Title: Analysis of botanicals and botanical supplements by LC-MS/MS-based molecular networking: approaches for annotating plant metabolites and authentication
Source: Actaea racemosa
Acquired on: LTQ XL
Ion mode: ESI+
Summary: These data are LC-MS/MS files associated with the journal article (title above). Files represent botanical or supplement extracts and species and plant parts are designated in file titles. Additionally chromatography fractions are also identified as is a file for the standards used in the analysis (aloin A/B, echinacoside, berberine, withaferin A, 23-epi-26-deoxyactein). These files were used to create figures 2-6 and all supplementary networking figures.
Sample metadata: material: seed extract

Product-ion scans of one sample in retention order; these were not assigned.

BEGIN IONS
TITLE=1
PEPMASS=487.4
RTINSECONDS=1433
255.2 34
259.3 45
319.3 44
339.3 49
359.4 32
361.1 57
361.7 31
371.2 29
375.3 37
379.4 154
383.4 52
393.4 42
395.4 83
397.5 243
411.5 106
413.5 67
415.5 122
423.6 30
427.4 43
429.4 36
433.4 180
446.0 546
451.5 355
455.3 86
457.6 31
463.8 54
469.5 999
487.6 69
END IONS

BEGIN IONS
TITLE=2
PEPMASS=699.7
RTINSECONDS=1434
507.6 39
509.4 105
549.7 28
609.6 140
639.6 999
640.7 205
667.6 23
681.6 44
699.6 68
END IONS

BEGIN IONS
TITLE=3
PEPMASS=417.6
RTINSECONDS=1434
159.0 26
183.1 29
187.2 29
239.4 32
248.0 23
265.3 32
315.5 38
317.1 26
319.2 51
325.4 35
331.3 46
333.4 36
342.1 28
343.4 24
357.6 39
359.3 79
361.3 40
369.3 68
371.5 33
381.6 91
385.4 108
386.9 71
387.5 374
388.4 67
389.3 49
399.4 999
400.4 29
417.4 69
END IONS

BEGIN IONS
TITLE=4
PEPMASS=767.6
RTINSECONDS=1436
531.6 23
549.5 49
603.5 106
621.6 25
663.6 821
681.6 61
699.5 26
707.6 999
723.7 554
749.7 24
767.8 815
END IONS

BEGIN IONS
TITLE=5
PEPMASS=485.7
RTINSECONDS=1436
265.3 79
271.4 109
301.1 72
317.5 67
353.4 80
359.1 83
361.7 105
362.3 74
375.4 94
385.5 107
399.5 102
409.5 96
413.6 188
422.4 865
423.7 89
426.6 80
427.5 155
439.8 210
441.6 214
442.5 309
443.3 166
449.6 307
453.4 562
455.5 94
457.6 113
463.5 100
467.4 999
468.6 183
END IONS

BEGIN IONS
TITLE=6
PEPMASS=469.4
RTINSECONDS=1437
237.2 22
307.4 22
313.2 22
335.3 25
343.4 33
349.4 27
361.4 55
363.5 31
369.5 41
377.5 30
379.4 125
381.4 33
393.4 69
395.5 41
397.5 167
401.2 64
405.4 38
409.5 29
411.5 63
415.5 58
423.5 21
433.5 405
437.3 35
451.5 999
END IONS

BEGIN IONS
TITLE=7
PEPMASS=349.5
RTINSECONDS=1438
195.0 27
200.9 22
204.9 22
209.0 999
210.1 23
223.1 39
225.4 23
227.2 36
235.2 391
241.4 21
243.2 28
247.4 28
249.2 261
251.1 43
257.6 35
265.1 167
275.2 44
277.2 38
279.4 34
291.4 620
293.4 32
306.2 22
307.4 60
321.4 31
331.3 128
332.3 36
349.4 384
END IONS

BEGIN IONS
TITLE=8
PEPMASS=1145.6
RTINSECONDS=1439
551.5 77
552.6 33
665.6 49
666.6 27
709.7 43
725.5 59
727.8 36
749.5 28
762.5 45
769.6 994
770.6 421
771.8 999
917.9 30
1085.0 60
1093.0 65
1100.9 29
1105.9 36
1114.1 143
1115.1 97
1116.0 36
1123.1 223
1123.9 87
1125.9 35
1126.9 61
1128.0 54
1130.1 52
1131.1 36
1136.2 76
END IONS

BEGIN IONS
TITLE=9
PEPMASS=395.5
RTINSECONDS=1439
177.1 89
211.2 59
213.2 89
225.2 92
235.2 47
239.1 79
255.2 99
259.0 50
263.3 50
267.1 63
268.8 55
275.3 73
295.4 62
297.3 91
303.4 101
311.5 92
325.3 54
326.8 62
333.2 46
334.5 46
335.3 106
337.4 140
345.3 72
349.3 88
359.4 245
367.5 116
377.4 999
380.1 43
END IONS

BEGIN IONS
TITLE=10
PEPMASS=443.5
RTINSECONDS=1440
145.1 163
159.1 370
173.2 317
175.0 404
187.2 323
201.1 216
215.2 561
229.2 482
233.2 170
243.3 198
247.2 388
261.2 295
265.2 171
281.3 296
283.4 174
285.3 170
299.2 982
301.3 915
315.3 164
317.4 851
327.4 208
329.3 240
341.4 259
363.4 173
389.5 163
407.4 377
413.5 391
425.4 999
END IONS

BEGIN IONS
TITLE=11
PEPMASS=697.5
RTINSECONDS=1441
365.3 57
425.4 25
441.4 33
501.4 125
519.5 42
561.4 208
637.5 999
638.5 34
679.6 26
END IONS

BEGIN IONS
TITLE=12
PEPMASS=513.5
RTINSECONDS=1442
175.1 42
271.4 65
347.4 78
355.5 60
365.6 53
383.5 69
395.4 159
396.5 431
397.5 791
407.6 66
417.5 70
418.8 49
425.3 80
435.5 333
440.1 73
445.1 74
453.5 347
454.5 500
455.6 242
469.6 101
477.4 55
481.5 83
482.8 46
483.6 111
493.6 39
495.4 999
498.6 45
513.6 420
END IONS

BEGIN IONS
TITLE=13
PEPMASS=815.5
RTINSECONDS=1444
433.5 81
463.3 173
523.4 82
535.6 99
551.5 279
567.5 96
667.8 64
727.8 106
729.5 689
730.8 94
737.4 90
741.4 98
743.7 117
753.8 86
755.6 391
757.8 83
763.1 121
763.8 69
771.5 591
772.7 141
784.3 183
785.2 183
793.4 337
797.6 645
800.9 85
806.0 268
806.7 81
815.8 999
END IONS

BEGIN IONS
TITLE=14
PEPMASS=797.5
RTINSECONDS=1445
415.5 96
433.5 82
475.5 78
493.5 60
649.5 119
667.6 27
691.6 94
693.7 230
709.5 368
711.7 54
736.9 24
737.6 375
753.6 999
779.7 61
797.1 36
797.9 81
END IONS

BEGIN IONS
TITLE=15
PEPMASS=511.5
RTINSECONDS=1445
395.3 999
396.3 46
433.7 23
451.4 43
481.5 76
493.5 176
494.4 21
511.5 351
END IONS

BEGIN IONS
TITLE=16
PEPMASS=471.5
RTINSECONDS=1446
177.3 125
193.1 90
229.5 110
239.2 70
245.2 61
247.2 95
257.1 60
285.2 55
293.2 74
331.4 56
337.4 68
339.4 60
343.1 68
363.4 90
379.3 59
381.4 179
383.4 74
395.5 90
399.4 660
401.6 57
403.1 221
413.5 77
415.5 273
417.5 160
435.5 979
439.5 88
453.4 999
471.6 67
END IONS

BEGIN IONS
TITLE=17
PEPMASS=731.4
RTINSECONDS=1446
219.0 21
361.5 24
379.4 29
399.4 34
417.5 157
435.4 306
453.5 50
477.4 49
495.6 76
641.6 27
645.5 539
653.4 50
671.5 999
686.6 30
687.5 31
712.8 56
713.6 110
END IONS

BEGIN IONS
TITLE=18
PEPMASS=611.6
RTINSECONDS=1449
267.1 69
435.4 33
473.5 34
479.4 682
480.5 79
493.4 220
509.6 27
533.5 360
534.5 43
535.5 443
541.5 31
551.5 999
552.6 114
553.5 158
593.5 143
594.7 20
END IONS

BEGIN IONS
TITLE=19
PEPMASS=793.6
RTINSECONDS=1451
647.6 36
667.7 424
707.6 999
733.6 23
749.5 107
771.3 29
END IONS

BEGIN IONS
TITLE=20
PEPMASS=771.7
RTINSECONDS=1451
475.5 55
493.5 150
535.6 41
553.5 69
607.6 47
667.6 561
685.6 45
711.6 999
727.6 900
771.8 39
END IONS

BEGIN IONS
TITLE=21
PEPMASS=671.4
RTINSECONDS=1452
247.3 68
257.3 28
269.4 26
321.4 36
335.5 22
345.3 35
349.6 54
363.4 53
365.5 40
375.2 24
399.6 49
407.4 54
417.5 127
425.6 25
435.4 808
453.5 999
531.6 48
549.7 22
551.6 68
595.6 35
599.6 63
611.7 40
627.6 432
635.4 43
641.8 26
653.1 35
653.7 246
671.6 265
END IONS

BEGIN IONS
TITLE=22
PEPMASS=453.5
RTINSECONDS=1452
143.0 40
185.1 53
187.2 71
191.3 86
227.1 71
235.2 57
239.2 41
245.2 51
255.2 69
257.4 91
293.4 46
309.5 41
311.4 47
327.5 52
337.3 98
339.4 50
351.4 76
355.3 51
363.4 53
365.6 123
377.5 57
381.5 155
383.4 76
407.4 90
409.9 62
417.6 199
425.4 122
435.4 999
END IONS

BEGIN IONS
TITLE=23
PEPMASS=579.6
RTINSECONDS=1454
473.4 523
519.5 999
533.6 121
END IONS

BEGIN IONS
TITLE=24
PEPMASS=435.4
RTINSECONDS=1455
199.1 76
201.1 61
239.3 71
241.3 62
251.2 64
267.3 65
279.3 80
293.3 69
305.4 66
309.3 62
311.4 97
319.5 104
321.4 74
325.3 69
333.5 61
335.3 80
347.5 70
359.4 66
361.4 108
363.4 78
365.4 87
377.4 91
379.4 178
389.5 174
391.4 76
399.5 193
407.4 158
417.5 999
END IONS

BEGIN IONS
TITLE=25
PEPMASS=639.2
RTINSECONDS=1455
243.3 45
271.3 57
287.0 999
308.7 28
311.4 36
331.3 37
375.4 129
391.4 80
397.3 57
419.5 36
457.8 35
459.5 316
509.5 43
513.5 225
549.7 27
551.4 36
553.6 297
554.6 29
567.6 36
571.7 348
579.4 118
581.6 41
593.4 37
595.5 26
607.7 27
609.7 93
621.6 369
624.2 44
END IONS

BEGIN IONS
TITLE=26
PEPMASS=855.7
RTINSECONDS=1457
491.6 134
533.6 27
551.6 337
647.6 148
665.7 31
707.6 655
725.6 72
751.6 530
767.6 522
769.6 62
793.8 23
795.6 428
811.6 999
837.8 238
END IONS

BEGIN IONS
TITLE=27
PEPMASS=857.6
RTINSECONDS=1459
552.6 23
708.6 30
709.6 48
751.6 131
752.6 33
753.7 42
768.6 33
769.7 125
795.7 305
796.6 29
797.6 28
812.9 100
813.7 228
839.6 999
END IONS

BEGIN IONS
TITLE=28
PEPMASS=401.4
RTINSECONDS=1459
135.2 25
175.1 30
201.2 34
203.2 27
216.9 31
235.1 58
261.2 33
273.3 20
275.0 36
287.3 22
289.4 25
299.4 29
333.1 23
343.4 36
347.5 53
357.4 35
365.4 199
369.5 34
383.3 999
401.5 461
END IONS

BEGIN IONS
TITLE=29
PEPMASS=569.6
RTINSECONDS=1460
491.5 260
509.5 236
551.5 999
END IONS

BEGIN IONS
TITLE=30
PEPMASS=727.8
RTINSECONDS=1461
243.2 15
271.2 24
287.3 46
315.3 21
331.2 31
375.4 52
391.4 25
419.4 18
435.5 32
463.4 124
464.4 20
479.5 59
507.5 44
601.6 70
602.6 33
623.6 26
641.6 682
642.6 238
655.6 49
656.6 18
667.6 42
683.6 84
709.7 22
727.7 999
END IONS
